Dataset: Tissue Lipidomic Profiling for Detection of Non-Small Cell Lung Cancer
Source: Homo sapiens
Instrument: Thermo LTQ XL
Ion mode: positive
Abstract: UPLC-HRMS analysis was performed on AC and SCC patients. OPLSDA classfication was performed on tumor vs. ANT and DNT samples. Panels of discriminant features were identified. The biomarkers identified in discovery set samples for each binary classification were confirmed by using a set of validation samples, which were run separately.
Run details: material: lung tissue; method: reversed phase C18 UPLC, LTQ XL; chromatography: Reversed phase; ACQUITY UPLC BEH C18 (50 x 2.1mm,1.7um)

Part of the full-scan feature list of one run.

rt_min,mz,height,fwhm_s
7.15,750.573,1.1e5,11
7.29,703.583,3.1e7,15
7.29,706.544,1.1e7,13
7.29,536.507,6.9e4,13
7.33,703.616,1.1e5,18
7.33,184.075,8.6e4,18
7.37,764.529,3.2e5,15
7.37,748.532,2.9e5,13
7.37,1487.151,1.3e5,16
7.37,703.551,1.1e5,13
7.37,1488.110,1.0e5,21
7.37,1435.129,7.2e4,16
7.41,781.407,8.8e4,10
7.41,783.755,8.7e4,10
7.41,636.834,8.0e4,10
7.41,635.974,7.9e4,10
7.41,782.404,7.6e4,10
7.41,784.757,7.5e4,10
7.41,875.459,7.1e4,13
7.41,636.101,6.9e4,10
7.41,635.242,6.9e4,10
7.46,782.578,2.9e7,17
7.46,781.582,1.7e5,10
7.46,704.437,1.4e5,10
7.46,702.734,1.4e5,10
7.46,876.850,1.3e5,10
7.46,733.468,1.3e5,10
7.46,731.659,1.2e5,10
7.46,875.666,1.1e5,10
7.46,839.008,1.1e5,10
7.46,878.036,1.1e5,10
7.46,837.900,9.7e4,10
7.46,780.585,9.3e4,10
7.46,660.839,9.3e4,10
7.46,750.616,9.3e4,10
7.46,705.291,9.3e4,10
7.46,751.555,9.2e4,10
7.46,816.630,9.2e4,10
7.46,840.118,9.2e4,10
7.46,817.696,9.1e4,10
7.46,701.884,9.1e4,10
7.46,660.064,9.0e4,10
7.46,730.756,7.9e4,10
7.46,734.376,7.9e4,10
7.46,874.484,7.1e4,10
7.46,749.678,6.9e4,10
7.46,815.566,6.7e4,10
7.46,661.614,6.7e4,10
7.46,879.225,6.7e4,10
7.46,818.764,6.6e4,10
7.46,752.496,6.5e4,10
7.50,809.645,7.7e4,9
7.50,807.545,7.2e4,9
7.55,729.599,5.7e5,7
7.55,782.551,1.2e5,13
7.55,722.518,8.0e4,12
7.55,783.612,7.9e4,17
7.55,790.540,7.0e4,14
7.55,808.563,6.9e4,8
7.57,782.533,7.1e4,18
7.59,732.562,1.4e7,5
7.59,808.593,1.4e7,8
7.59,790.582,4.8e5,7
7.67,651.542,8.1e4,8
7.72,835.611,9.1e5,7
7.73,733.513,7.5e4,10
7.73,731.616,7.4e4,9
7.73,787.059,6.8e4,9
7.73,786.004,6.4e4,10
7.76,1490.124,2.1e5,11
7.77,758.577,5.4e7,13
7.77,834.608,1.8e6,8
7.77,121.123,1.6e5,23
7.81,757.580,2.7e5,11
7.81,168.463,2.5e5,12
7.81,168.575,2.3e5,12
7.81,756.584,1.8e5,11
7.81,755.589,1.0e5,11
7.81,454.439,9.1e4,10
7.81,103.545,9.1e4,9
7.81,168.686,8.9e4,10
7.81,454.274,8.8e4,10
7.81,103.563,8.7e4,9
7.81,453.976,8.3e4,10
7.81,103.495,8.3e4,10
7.81,758.520,8.3e4,13
7.81,103.596,8.1e4,9
7.81,453.811,8.1e4,10
7.81,103.513,8.0e4,10
7.81,454.902,8.0e4,10
7.81,454.738,7.9e4,10
7.81,103.614,7.8e4,9
7.83,758.610,3.0e5,11
7.83,758.537,2.7e5,8
7.83,758.623,1.8e5,12
7.84,783.544,9.5e4,13
7.86,733.838,1.1e5,9
7.86,735.743,1.1e5,9
7.86,786.697,1.0e5,9
7.86,782.493,9.9e4,9
7.86,732.888,8.4e4,9
7.86,736.698,8.1e4,9
7.88,758.545,2.5e5,8
7.88,785.643,1.4e5,9
7.88,783.539,1.3e5,10
7.88,734.790,1.2e5,9
7.88,758.646,1.1e5,12
7.88,759.532,9.0e4,11
7.88,759.624,8.9e4,8
7.88,733.883,8.8e4,5
7.88,757.627,8.8e4,5
7.88,732.933,7.9e4,5
7.88,760.534,7.9e4,9
7.88,813.020,7.5e4,5
7.88,811.913,7.5e4,5
7.88,756.630,6.7e4,5
7.88,810.860,6.6e4,5
7.88,811.965,6.4e4,5
7.88,761.537,6.4e4,5
7.92,784.555,1.3e5,15
7.92,171.354,8.4e4,9
7.92,785.625,7.5e4,11
7.92,171.465,7.2e4,9
7.92,721.562,6.7e4,13
7.92,758.667,6.4e4,17
7.98,784.591,2.2e7,13
7.98,700.579,3.4e5,8
7.98,720.560,2.7e5,11
7.98,1498.091,1.7e5,10
7.98,785.558,6.7e4,8
8.02,740.531,3.7e6,8
8.02,792.594,3.8e5,8
8.02,836.547,3.1e5,10
8.02,784.565,1.5e5,7
8.02,784.623,1.3e5,6
8.02,690.513,1.0e5,7
8.02,837.548,8.8e4,10
8.05,766.547,2.8e6,10
8.05,706.603,2.6e6,15
8.05,808.596,5.5e5,24
8.05,818.613,3.9e5,7
8.05,121.123,1.2e5,34
8.05,102.128,8.4e4,36
8.09,551.510,9.2e4,11
8.14,705.602,5.9e6,15
8.14,707.606,5.9e5,14
8.14,577.527,2.9e5,13
8.16,810.612,1.6e6,15
8.21,690.556,3.1e5,11
8.21,887.576,8.0e4,12
8.23,809.600,2.0e5,21
8.27,627.544,1.6e6,17
8.30,748.540,9.1e5,15
8.32,766.584,2.8e6,13
8.34,610.192,5.3e5,13
8.36,784.596,6.6e6,13
8.36,720.564,4.1e6,13
8.36,904.600,3.0e5,9
8.38,774.553,1.7e5,11
8.42,792.599,5.3e5,16
8.45,716.536,1.3e6,12
8.45,717.600,8.5e5,14
8.51,812.616,2.1e5,13
8.53,742.552,1.3e6,13
8.53,102.128,8.1e4,4
8.56,746.582,1.3e6,16
8.58,796.599,1.1e6,12
8.58,692.571,2.6e5,11
8.60,716.569,2.3e5,14
8.60,762.542,1.8e5,14
8.60,773.600,8.4e4,9
8.62,812.557,5.3e5,18
8.62,121.123,7.0e4,15
8.65,886.646,1.6e5,8
8.65,102.129,9.1e4,15
8.65,572.496,6.9e4,8
8.67,836.630,3.0e5,14
8.69,718.588,1.5e5,24
8.69,568.574,1.0e5,12
8.71,768.604,2.6e6,16
8.71,603.544,4.2e5,16
8.76,794.620,2.9e6,16
8.80,742.587,1.1e6,14
8.83,680.493,2.4e6,16
8.83,663.466,1.4e6,14
8.85,102.129,9.0e4,19
8.85,121.123,6.7e4,15
8.94,742.551,7.2e4,15
8.98,772.598,1.4e6,15
9.01,820.634,1.1e5,15
9.03,834.614,1.1e6,15
9.05,724.541,4.5e6,19
9.05,810.614,1.7e6,19
9.05,1448.071,2.6e5,12
9.14,1474.086,1.4e5,9
9.16,836.627,5.9e5,19
9.16,768.567,1.2e5,11
9.19,750.555,2.0e6,16
9.23,744.603,1.4e6,15
9.23,788.556,3.2e5,28
